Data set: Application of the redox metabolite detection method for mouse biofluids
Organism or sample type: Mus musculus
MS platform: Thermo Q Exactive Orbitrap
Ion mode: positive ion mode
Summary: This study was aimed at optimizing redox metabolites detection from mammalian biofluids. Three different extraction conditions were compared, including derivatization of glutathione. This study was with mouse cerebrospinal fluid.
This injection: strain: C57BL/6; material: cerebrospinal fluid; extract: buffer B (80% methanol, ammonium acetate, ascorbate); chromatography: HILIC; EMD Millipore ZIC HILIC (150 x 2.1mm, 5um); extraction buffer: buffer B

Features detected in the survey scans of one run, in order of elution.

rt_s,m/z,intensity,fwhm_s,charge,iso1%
118,394.105,7.2e4,8,-,-
118,164.067,4.2e4,8,-,-
118,393.114,3.7e4,8,-,-
118,243.122,3.4e4,12,-,-
118,288.180,3.3e4,11,-,-
118,853.801,3.3e4,65,-,-
118,260.149,3.2e4,8,-,-
118,626.534,3.0e4,9,-,-
118,489.304,3.0e4,6,-,-
118,367.211,3.0e4,9,-,-
120,759.220,4.1e4,24,-,-
120,376.087,3.6e4,9,-,-
120,892.829,3.5e4,45,-,-
120,432.238,3.4e4,39,-,-
120,211.169,3.0e4,41,-,-
120,432.387,2.9e4,21,-,-
121,684.201,8.0e4,41,-,-
121,270.242,6.4e4,11,-,-
121,685.615,3.2e4,9,-,-
121,185.117,2.4e4,14,-,-
123,518.432,5.3e4,116,-,-
123,233.174,5.3e4,53,-,-
123,115.112,5.3e4,9,-,-
123,337.143,2.5e4,23,-,-
123,74.102,2.4e4,14,-,-
125,208.190,4.7e4,11,-,-
125,372.237,4.6e4,9,-,-
125,328.211,4.1e4,11,-,-
125,370.431,4.0e4,90,-,-
125,880.825,3.7e4,44,-,-
125,556.441,3.3e4,23,-,-
125,428.263,3.2e4,6,-,-
125,275.257,2.9e4,9,-,-
126,217.107,7.0e4,13,-,-
126,330.227,5.3e4,9,-,-
126,272.258,4.8e4,9,-,-
126,825.772,4.7e4,44,-,-
126,417.040,4.1e4,51,-,-
126,253.179,3.9e4,18,-,-
128,181.122,5.1e4,15,-,-
128,657.584,3.6e4,24,-,-
129,293.105,8.6e4,16,-,-
129,310.112,8.3e4,10,-,-
129,274.201,6.7e4,15,-,-
129,213.076,6.4e4,6,-,-
129,186.076,6.1e4,12,-,-
129,758.220,5.6e4,72,-,-
129,153.091,5.6e4,20,-,-
129,588.446,4.9e4,18,-,-
129,297.136,4.2e4,9,-,-
129,149.060,4.0e4,20,-,-
130,128.034,8.7e4,7,-,-
130,398.129,7.6e4,7,-,-
130,346.222,6.6e4,15,-,-
130,782.720,5.1e4,21,-,-
130,327.077,5.0e4,23,-,-
130,137.015,4.7e4,7,-,-
130,91.770,4.2e4,7,-,-
130,251.047,3.8e4,48,-,-
130,169.122,3.5e4,35,-,-
132,272.076,6.8e4,12,-,-
132,191.043,6.2e4,16,-,-
132,126.091,3.9e4,12,-,-
133,128.062,8.7e4,13,-,-
133,165.028,7.3e4,15,-,-
133,254.066,5.6e4,9,-,-
133,211.133,4.7e4,12,-,-
133,135.080,4.3e4,39,-,-
133,510.311,4.2e4,45,-,-
135,403.305,8.3e4,27,-,-
135,290.086,6.3e4,48,-,-
135,74.114,5.3e4,68,-,-
135,176.055,4.7e4,7,-,-
135,122.060,3.3e4,10,-,-
136,313.054,7.8e4,6,-,-
136,236.083,7.6e4,9,-,-
136,269.185,6.1e4,7,-,-
136,168.039,5.2e4,15,-,-
136,141.010,4.5e4,15,-,-
136,810.749,4.3e4,16,-,-
136,101.038,3.4e4,7,-,-
138,222.068,8.2e4,9,-,-
138,580.321,7.7e4,21,-,-
138,129.070,6.4e4,16,-,-
138,614.481,4.5e4,10,-,-
138,556.440,4.1e4,19,-,-
139,546.463,6.6e4,9,-,-
139,123.117,5.5e4,36,-,-
139,426.209,5.5e4,20,-,-
139,875.786,4.9e4,57,-,-
139,167.007,4.8e4,9,-,-
139,309.227,4.6e4,178,-,-
139,214.253,4.5e4,115,-,-
139,621.439,3.8e4,18,-,-
139,172.181,3.7e4,15,-,-
139,253.179,3.5e4,20,-,-
139,400.253,3.4e4,33,-,-
139,123.080,2.9e4,14,-,-
141,148.060,8.2e4,18,-,-
141,212.164,5.5e4,9,-,-
141,341.397,5.0e4,68,-,-
141,304.248,4.1e4,17,-,-
141,256.045,3.5e4,9,-,-
142,263.123,8.6e4,8,-,-
142,197.092,8.1e4,5,-,-
142,243.097,7.9e4,11,-,-
142,412.145,6.3e4,6,-,-
142,570.456,6.0e4,51,-,-
142,211.107,4.6e4,14,-,-
142,202.071,4.2e4,19,-,-
142,284.331,3.7e4,24,-,-
144,338.144,8.7e4,11,-,-
144,309.165,8.0e4,6,-,-
144,265.139,6.4e4,11,-,-
144,384.150,6.1e4,9,-,-
144,221.065,5.9e4,12,-,-
144,333.129,5.7e4,10,-,-
144,102.055,4.8e4,20,-,-
145,199.108,7.9e4,29,-,-
145,380.118,7.3e4,9,-,-
145,345.129,7.3e4,6,-,-
145,187.071,5.8e4,9,-,-
145,200.055,4.4e4,47,-,-
145,158.045,4.1e4,11,-,-
147,288.107,8.4e4,6,-,-
147,366.103,8.0e4,11,-,-
147,248.113,3.7e4,9,-,-
148,223.052,6.3e4,18,-,-
148,378.139,5.7e4,6,-,-
148,171.040,5.4e4,8,-,-
148,309.140,5.0e4,12,-,-
148,258.097,4.6e4,12,-,-
148,259.092,4.2e4,8,-,-
148,285.200,3.8e4,9,-,-
148,339.311,3.3e4,6,-,-
150,206.066,7.8e4,27,-,-
150,308.279,3.6e4,33,-,-
150,133.086,3.5e4,8,-,-
150,211.071,3.2e4,9,-,-
151,209.073,6.7e4,26,-,-
151,320.133,5.7e4,12,-,-
151,155.118,5.2e4,8,-,-
151,331.113,4.8e4,18,-,-
151,151.031,4.7e4,14,-,-
151,322.258,4.5e4,210,-,-
153,215.066,8.3e4,14,-,-
153,226.099,8.0e4,15,-,-
153,236.076,6.6e4,26,-,-
153,326.378,6.1e4,69,-,-
153,205.041,6.0e4,20,-,-
153,242.094,5.8e4,11,-,-
153,221.120,5.0e4,12,-,-
153,273.071,4.9e4,23,-,-
153,278.087,4.8e4,21,-,-
153,463.146,4.3e4,66,-,-
153,244.933,4.3e4,9,-,-
153,252.122,4.3e4,21,-,-
153,293.134,2.9e4,14,-,-
154,177.046,5.5e4,20,-,-
154,282.221,4.5e4,12,-,-
154,198.113,3.1e4,11,-,-
156,149.060,3.1e4,17,-,-
158,221.099,8.4e4,17,-,-
158,262.091,7.6e4,26,-,-
158,196.060,6.9e4,20,-,-
158,148.077,5.8e4,9,-,-
158,177.112,5.2e4,14,-,-
158,99.055,3.5e4,11,-,-
158,657.584,3.0e4,11,-,-
159,325.131,7.6e4,20,-,-
159,222.109,7.6e4,20,-,-
159,259.044,7.5e4,21,-,-
159,198.076,7.0e4,20,-,-
159,321.019,5.5e4,8,-,-
159,230.035,5.4e4,17,-,-
159,160.181,4.3e4,45,-,-
159,318.081,4.1e4,12,-,-
159,124.076,4.1e4,11,-,-
159,190.071,3.9e4,26,-,-
159,227.018,3.8e4,9,-,-
159,306.300,3.1e4,21,-,-
161,272.995,5.3e4,12,-,-
161,376.123,4.7e4,8,-,-
162,254.115,6.7e4,11,-,-
162,245.005,5.6e4,15,-,-
162,303.118,4.6e4,12,-,-
162,172.097,4.6e4,60,-,-
162,266.987,3.4e4,9,-,-
164,220.081,8.7e4,18,-,-
164,240.050,8.6e4,17,-,-
164,294.227,6.2e4,356,-,-
164,823.756,5.8e4,152,-,-
164,138.091,5.3e4,36,-,-
164,357.282,4.3e4,56,-,-
164,198.052,4.1e4,8,-,-
164,182.165,3.9e4,53,-,-
164,236.059,3.6e4,29,-,-
164,158.117,2.7e4,12,-,-
164,114.055,2.6e4,11,-,-
165,247.044,8.6e4,12,-,-
165,380.336,5.6e4,314,-,-
165,141.102,5.2e4,14,-,-
165,269.026,4.9e4,12,-,-
165,293.222,4.4e4,20,-,-
165,352.123,4.4e4,17,-,-
165,321.129,4.3e4,11,-,-
165,184.060,3.7e4,53,-,-
165,825.771,3.6e4,32,-,-
165,289.273,3.0e4,18,-,-
165,139.018,3.0e4,14,-,-
165,115.123,2.9e4,23,-,-
167,216.050,7.1e4,20,-,-
167,318.129,6.4e4,15,-,-
167,169.133,5.8e4,32,-,-
167,225.050,5.0e4,20,-,-
167,261.108,5.0e4,20,-,-
167,228.050,5.0e4,23,-,-
167,810.751,4.8e4,154,-,-
167,334.338,4.2e4,39,-,-
167,280.104,4.1e4,157,-,-
167,291.008,3.9e4,14,-,-
167,279.118,3.8e4,11,-,-
167,185.201,3.6e4,24,-,-
167,164.067,3.0e4,9,-,-
168,294.118,8.6e4,12,-,-
168,249.060,8.5e4,14,-,-
168,127.055,4.6e4,6,-,-
168,257.076,4.6e4,33,-,-
168,197.092,4.1e4,45,-,-
168,284.331,4.1e4,149,-,-
168,183.113,3.7e4,11,-,-
168,324.128,3.4e4,14,-,-
170,281.105,5.4e4,17,-,-
170,289.102,3.3e4,24,-,-
171,128.047,6.4e4,11,-,-
171,820.737,5.9e4,122,-,-
171,320.097,4.8e4,38,-,-
171,309.217,4.6e4,20,-,-
171,304.248,4.4e4,30,-,-
171,125.107,4.0e4,83,-,-
171,142.050,3.6e4,11,-,-
171,205.137,3.0e4,35,-,-
171,141.091,2.8e4,15,-,-
173,251.123,8.4e4,17,-,-
173,229.118,6.6e4,21,-,-
173,174.076,6.2e4,44,-,-
173,116.016,6.0e4,14,-,-
173,236.112,5.3e4,23,-,-
173,229.998,4.4e4,18,-,-
173,287.152,4.3e4,12,-,-
173,159.157,4.0e4,53,-,-
173,133.086,3.9e4,11,-,-
173,510.311,3.8e4,201,-,-
173,616.477,3.7e4,74,-,-
173,291.252,3.2e4,47,-,-
174,206.987,6.1e4,15,-,-
174,928.831,5.8e4,155,-,-
174,135.003,4.4e4,9,-,-
174,282.118,4.1e4,11,-,-
174,248.113,3.6e4,38,-,-
174,271.092,3.6e4,29,-,-
174,370.431,3.4e4,38,-,-
174,665.465,3.3e4,17,-,-
174,154.050,3.3e4,12,-,-
174,143.107,2.9e4,21,-,-
174,152.071,2.7e4,17,-,-
174,682.596,2.6e4,8,-,-
174,880.825,2.6e4,17,-,-
176,219.050,4.2e4,8,-,-
176,97.991,3.6e4,57,-,-
176,422.383,3.4e4,27,-,-
177,370.134,7.2e4,33,-,-
177,311.144,4.1e4,11,-,-
177,190.050,3.9e4,103,-,-
179,157.097,6.2e4,14,-,-
179,227.055,4.8e4,24,-,-
179,156.065,4.6e4,38,-,-
179,268.175,4.6e4,11,-,-
179,128.071,3.2e4,26,-,-
179,240.142,3.2e4,30,-,-
180,111.055,5.0e4,56,-,-
180,933.863,4.3e4,24,-,-
180,339.139,4.2e4,15,-,-
180,203.103,4.0e4,20,-,-
180,421.321,3.7e4,42,-,-
180,657.584,3.5e4,18,-,-
180,496.420,3.3e4,9,-,-
180,654.565,3.2e4,12,-,-
180,304.139,3.0e4,9,-,-
182,244.190,4.7e4,78,-,-
182,278.087,3.5e4,36,-,-
182,312.092,3.2e4,14,-,-
182,122.060,3.1e4,12,-,-
183,186.149,3.4e4,12,-,-
185,252.123,3.1e4,12,-,-
186,417.040,8.4e4,21,-,-
186,340.123,6.7e4,47,-,-
186,115.050,6.2e4,15,-,-
186,471.105,6.1e4,23,-,-
186,118.086,3.6e4,17,-,-
186,123.117,3.4e4,63,-,-
186,105.954,3.3e4,9,-,-
186,122.096,2.6e4,9,-,-
188,235.913,8.4e4,14,-,-
188,125.034,7.4e4,14,-,-
188,279.206,7.1e4,30,-,-
188,349.123,6.2e4,18,-,-
188,134.081,5.6e4,14,-,-
188,264.155,5.4e4,15,-,-
188,267.118,4.9e4,11,-,-
188,121.966,4.7e4,14,-,-
188,321.129,3.7e4,9,-,-
188,865.801,3.0e4,12,-,-
188,294.081,2.8e4,17,-,-
189,103.955,5.8e4,26,-,-
189,151.012,5.5e4,18,-,-
189,296.097,4.8e4,35,-,-
189,259.092,4.4e4,56,-,-
189,222.061,3.9e4,17,-,-
189,253.180,3.5e4,66,-,-
189,612.181,3.2e4,23,-,-
189,285.200,2.7e4,15,-,-
189,309.129,2.6e4,8,-,-
191,264.107,7.4e4,26,-,-
191,260.998,5.9e4,14,-,-
191,140.107,4.0e4,21,-,-
191,135.080,2.7e4,32,-,-
192,180.077,7.4e4,15,-,-
192,188.092,5.2e4,21,-,-
192,251.175,3.1e4,24,-,-
192,79.021,3.0e4,12,-,-
192,144.175,2.4e4,14,-,-
194,245.113,8.0e4,23,-,-
194,454.155,6.0e4,14,-,-
194,601.522,3.8e4,26,-,-
194,134.045,3.6e4,12,-,-
195,198.076,3.7e4,17,-,-
195,354.123,3.5e4,14,-,-
195,654.565,3.4e4,38,-,-
195,107.070,3.2e4,18,-,-
195,286.117,2.7e4,14,-,-
195,461.272,2.7e4,20,-,-
195,141.051,2.2e4,14,-,-
197,216.086,6.3e4,27,-,-
197,601.101,4.7e4,20,-,-
197,233.003,4.1e4,14,-,-
197,346.310,3.2e4,32,-,-
197,233.174,3.1e4,32,-,-
197,199.108,2.8e4,17,-,-
197,250.051,2.5e4,12,-,-
198,258.980,6.2e4,17,-,-
198,265.191,6.2e4,29,-,-
198,103.047,4.8e4,9,-,-
198,318.081,4.3e4,27,-,-
198,139.112,4.3e4,133,-,-
198,139.018,3.5e4,15,-,-
198,115.112,3.2e4,62,-,-
200,268.175,7.8e4,18,-,-
200,130.086,5.4e4,89,-,-
200,144.065,5.1e4,53,-,-
200,188.019,4.8e4,11,-,-
200,189.087,3.4e4,21,-,-
200,225.196,3.1e4,11,-,-
200,265.103,3.0e4,12,-,-
200,132.065,2.7e4,8,-,-
201,296.060,4.0e4,8,-,-
201,164.067,3.9e4,33,-,-
201,220.045,3.7e4,15,-,-
201,270.315,3.6e4,39,-,-
201,223.117,3.5e4,8,-,-
201,175.071,3.0e4,6,-,-
201,125.096,2.8e4,17,-,-
201,252.123,2.5e4,14,-,-
203,388.159,2.9e4,11,-,-
204,126.055,4.7e4,51,-,-
204,206.102,3.4e4,15,-,-
204,160.060,3.2e4,32,-,-
204,141.091,2.9e4,15,-,-
206,384.149,4.6e4,24,-,-
206,267.050,4.4e4,18,-,-
206,97.076,3.8e4,14,-,-
206,257.998,3.0e4,9,-,-
206,168.138,2.9e4,36,-,-
206,234.134,2.9e4,14,-,-
206,158.118,2.4e4,11,-,-
206,339.180,2.4e4,9,-,-
207,290.086,5.3e4,35,-,-
207,155.045,5.2e4,24,-,-
207,116.071,3.9e4,30,-,-
207,410.146,3.8e4,12,-,-
207,122.096,2.5e4,14,-,-
209,392.118,6.6e4,18,-,-
209,178.035,3.6e4,75,-,-
209,289.102,3.2e4,20,-,-
209,621.438,3.0e4,18,-,-
209,205.137,2.7e4,6,-,-
209,410.185,2.6e4,14,-,-
210,187.108,2.9e4,18,-,-
212,381.191,6.3e4,11,-,-
212,255.033,4.8e4,15,-,-
